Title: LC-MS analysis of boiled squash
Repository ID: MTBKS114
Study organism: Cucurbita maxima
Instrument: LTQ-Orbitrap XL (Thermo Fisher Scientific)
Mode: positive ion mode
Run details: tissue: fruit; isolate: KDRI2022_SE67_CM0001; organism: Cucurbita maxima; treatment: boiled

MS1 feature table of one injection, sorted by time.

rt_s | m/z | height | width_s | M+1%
722 | 318.054 | 8.2e4 | 8 | -
724 | 208.064 | 2.3e5 | 11 | 7
725 | 253.121 | 7.9e4 | 9 | -
727 | 221.092 | 2.5e5 | 12 | 10
727 | 158.045 | 9.0e4 | 9 | -
728 | 165.055 | 5.2e5 | 9 | -
728 | 176.055 | 4.5e5 | 12 | 5
728 | 235.175 | 8.8e4 | 42 | -
728 | 182.086 | 7.0e4 | 8 | 22
731 | 245.077 | 2.5e5 | 11 | 7
731 | 113.035 | 1.5e5 | 8 | -
731 | 190.071 | 1.4e5 | 11 | -
731 | 912.413 | 8.9e4 | 11 | 59
731 | 307.150 | 6.9e4 | 9 | -
731 | 652.080 | 6.6e4 | 8 | -
733 | 468.244 | 9.6e4 | 7 | -
733 | 437.133 | 6.4e4 | 11 | -
734 | 321.165 | 6.3e4 | 9 | -
736 | 205.064 | 1.9e5 | 9 | -
736 | 411.234 | 1.2e5 | 7 | -
737 | 280.139 | 1.8e5 | 7 | -
737 | 158.081 | 1.7e5 | 7 | -
737 | 384.223 | 1.6e5 | 7 | -
737 | 502.249 | 8.0e4 | 7 | -
737 | 516.229 | 7.4e4 | 9 | -
739 | 456.207 | 1.5e5 | 9 | 22
739 | 132.109 | 1.3e5 | 12 | -
739 | 468.146 | 1.1e5 | 6 | -
739 | 410.202 | 1.1e5 | 7 | 14
739 | 651.096 | 9.5e4 | 6 | -
740 | 636.085 | 2.2e5 | 6 | 18
740 | 614.769 | 1.3e5 | 6 | 46
740 | 342.139 | 6.5e4 | 13 | -
742 | 133.099 | 1.1e5 | 9 | -
742 | 527.128 | 6.9e4 | 7 | -
745 | 322.107 | 2.5e5 | 9 | -
746 | 204.134 | 1.5e5 | 7 | -
746 | 262.038 | 1.3e5 | 12 | -
746 | 102.091 | 1.2e5 | 18 | -
746 | 230.024 | 8.8e4 | 10 | -
746 | 402.160 | 7.4e4 | 10 | -
746 | 314.144 | 6.0e4 | 8 | -
748 | 344.134 | 9.5e4 | 16 | 18
749 | 136.076 | 2.6e5 | 11 | -
751 | 188.055 | 2.2e5 | 12 | 8
751 | 240.086 | 1.4e5 | 9 | 10
751 | 235.175 | 1.2e5 | 36 | -
751 | 309.118 | 6.2e4 | 12 | -
751 | 416.158 | 6.0e4 | 7 | -
752 | 508.202 | 1.2e5 | 7 | 25
752 | 566.208 | 7.2e4 | 7 | -
754 | 357.165 | 1.9e5 | 7 | 17
754 | 831.275 | 1.6e5 | 13 | 36
754 | 363.155 | 1.5e5 | 6 | 26
754 | 369.129 | 1.3e5 | 7 | 11
754 | 526.195 | 1.0e5 | 6 | -
755 | 150.077 | 1.6e5 | 9 | -
755 | 319.161 | 6.8e4 | 7 | -
757 | 233.113 | 8.7e4 | 10 | -
757 | 182.072 | 6.1e4 | 9 | -
758 | 415.171 | 5.1e5 | 7 | 19
758 | 391.146 | 2.6e5 | 6 | 19
758 | 338.057 | 2.0e5 | 6 | -
758 | 675.107 | 1.3e5 | 6 | 22
758 | 308.135 | 1.3e5 | 9 | -
758 | 659.112 | 7.4e4 | 4 | -
760 | 330.060 | 1.1e5 | 7 | -
761 | 189.123 | 1.0e5 | 9 | -
764 | 674.226 | 4.9e5 | 32 | -
764 | 221.149 | 3.1e5 | 10 | 9
764 | 939.458 | 1.5e5 | 26 | 90
764 | 194.067 | 7.6e4 | 6 | -
765 | 456.207 | 1.0e5 | 10 | 17
765 | 287.076 | 8.3e4 | 6 | -
765 | 259.088 | 6.9e4 | 15 | -
767 | 517.177 | 4.0e5 | 10 | 20
767 | 648.272 | 9.3e4 | 9 | 31
767 | 478.228 | 8.6e4 | 9 | -
767 | 329.056 | 8.0e4 | 20 | -
767 | 1232.792 | 7.3e4 | 10 | 56
767 | 393.132 | 6.7e4 | 7 | -
768 | 446.152 | 5.3e5 | 6 | 15
768 | 304.150 | 2.5e5 | 19 | 13
768 | 176.038 | 1.9e5 | 15 | -
768 | 262.038 | 1.7e5 | 9 | -
768 | 867.366 | 1.1e5 | 12 | 44
768 | 281.074 | 8.2e4 | 28 | -
768 | 382.207 | 6.8e4 | 7 | -
770 | 314.092 | 2.7e5 | 12 | -
770 | 675.230 | 1.3e5 | 32 | -
770 | 206.102 | 1.2e5 | 9 | -
770 | 240.087 | 7.0e4 | 7 | -
770 | 235.187 | 6.6e4 | 26 | -
770 | 356.137 | 6.5e4 | 7 | -
771 | 268.113 | 6.9e4 | 10 | -
773 | 145.049 | 5.9e5 | 7 | -
773 | 526.189 | 5.1e5 | 7 | 24
773 | 138.091 | 1.2e5 | 9 | -
773 | 121.065 | 7.5e4 | 9 | -
774 | 294.155 | 4.9e5 | 17 | -
774 | 136.061 | 4.2e5 | 6 | -
774 | 136.062 | 2.8e5 | 7 | -
774 | 292.139 | 1.1e5 | 13 | 16
776 | 163.060 | 3.5e5 | 7 | -
776 | 235.175 | 9.8e4 | 31 | -
776 | 342.139 | 7.3e4 | 9 | -
777 | 237.087 | 4.2e5 | 9 | 11
777 | 471.245 | 1.6e5 | 7 | -
777 | 1017.982 | 1.5e5 | 7 | 114
777 | 1024.415 | 1.1e5 | 6 | 41
777 | 707.273 | 9.1e4 | 6 | -
777 | 380.112 | 7.9e4 | 14 | -
778 | 233.150 | 4.0e5 | 7 | 10
778 | 578.194 | 3.9e5 | 7 | 16
778 | 699.233 | 1.5e5 | 7 | 25
778 | 668.262 | 1.4e5 | 6 | 27
778 | 756.278 | 1.2e5 | 6 | 28
778 | 459.600 | 6.1e4 | 9 | -
780 | 291.084 | 5.8e5 | 8 | 9
780 | 529.207 | 4.5e5 | 6 | 20
780 | 127.039 | 3.1e5 | 39 | -
780 | 217.107 | 2.5e5 | 8 | -
780 | 280.088 | 1.4e5 | 8 | 30
780 | 364.160 | 1.4e5 | 6 | -
780 | 272.101 | 1.2e5 | 8 | -
780 | 406.148 | 9.7e4 | 6 | -
780 | 199.096 | 9.5e4 | 8 | -
780 | 398.162 | 9.0e4 | 7 | -
780 | 353.053 | 7.2e4 | 13 | -
780 | 369.115 | 7.1e4 | 8 | -
780 | 251.112 | 6.5e4 | 8 | -
780 | 549.213 | 6.1e4 | 8 | -
781 | 152.057 | 3.9e5 | 8 | -
781 | 296.170 | 2.7e5 | 9 | 8
781 | 323.092 | 2.0e5 | 10 | -
781 | 527.231 | 1.8e5 | 8 | -
781 | 268.139 | 1.8e5 | 9 | -
781 | 512.197 | 9.5e4 | 6 | -
783 | 446.152 | 3.4e5 | 8 | 15
783 | 194.117 | 6.2e4 | 11 | -
784 | 474.160 | 8.9e4 | 8 | -
784 | 400.182 | 6.4e4 | 6 | -
786 | 272.088 | 2.6e5 | 11 | -
786 | 386.202 | 1.5e5 | 10 | -
786 | 567.190 | 1.2e5 | 5 | -
786 | 235.175 | 1.0e5 | 31 | -
786 | 285.096 | 9.8e4 | 8 | -
786 | 590.124 | 8.4e4 | 8 | 23
786 | 295.102 | 7.5e4 | 10 | -
786 | 259.129 | 7.4e4 | 8 | -
786 | 892.373 | 6.7e4 | 8 | 37
788 | 574.129 | 2.4e5 | 10 | 22
788 | 267.097 | 1.3e5 | 8 | -
788 | 853.356 | 6.4e4 | 10 | -
789 | 210.076 | 8.8e4 | 8 | -
789 | 186.076 | 8.6e4 | 13 | -
789 | 328.139 | 7.2e4 | 10 | -
791 | 190.071 | 1.1e5 | 12 | -
791 | 278.171 | 7.2e4 | 12 | -
793 | 291.084 | 5.9e5 | 10 | 10
793 | 420.107 | 4.7e5 | 8 | 16
793 | 233.113 | 2.8e5 | 10 | 7
793 | 255.095 | 1.1e5 | 8 | -
793 | 130.086 | 9.2e4 | 18 | -
793 | 398.162 | 9.0e4 | 7 | -
793 | 272.159 | 8.2e4 | 8 | -
793 | 406.148 | 7.0e4 | 8 | -
794 | 307.079 | 4.2e5 | 7 | 20
794 | 613.151 | 3.3e5 | 7 | 15
794 | 217.107 | 2.7e5 | 8 | 8
794 | 323.092 | 2.0e5 | 20 | 12
794 | 504.192 | 1.5e5 | 11 | 21
794 | 360.047 | 6.9e4 | 20 | -
794 | 559.168 | 6.4e4 | 8 | -
794 | 462.102 | 6.2e4 | 7 | -
794 | 629.146 | 6.0e4 | 7 | -
796 | 383.145 | 2.1e5 | 8 | 15
796 | 212.103 | 1.0e5 | 13 | -
796 | 315.077 | 9.1e4 | 7 | -
798 | 371.145 | 3.3e5 | 13 | 13
798 | 299.082 | 3.2e5 | 7 | 22
798 | 597.156 | 8.1e4 | 7 | -
799 | 416.155 | 1.2e5 | 8 | -
799 | 216.087 | 6.7e4 | 10 | -
801 | 174.541 | 2.0e5 | 21 | -
801 | 261.144 | 7.8e4 | 6 | -
801 | 590.124 | 6.6e4 | 6 | -
802 | 527.231 | 3.4e5 | 8 | 23
802 | 415.181 | 3.1e5 | 8 | 15
802 | 280.088 | 2.1e5 | 8 | -
802 | 406.148 | 1.6e5 | 8 | 31
802 | 272.101 | 1.5e5 | 10 | -
802 | 199.096 | 1.5e5 | 10 | 9
802 | 398.162 | 1.3e5 | 7 | 30
802 | 532.209 | 1.1e5 | 7 | -
802 | 549.213 | 8.5e4 | 7 | -
802 | 297.092 | 7.5e4 | 20 | -
802 | 524.222 | 7.1e4 | 7 | -
802 | 169.086 | 6.3e4 | 10 | -
802 | 264.113 | 6.2e4 | 8 | -
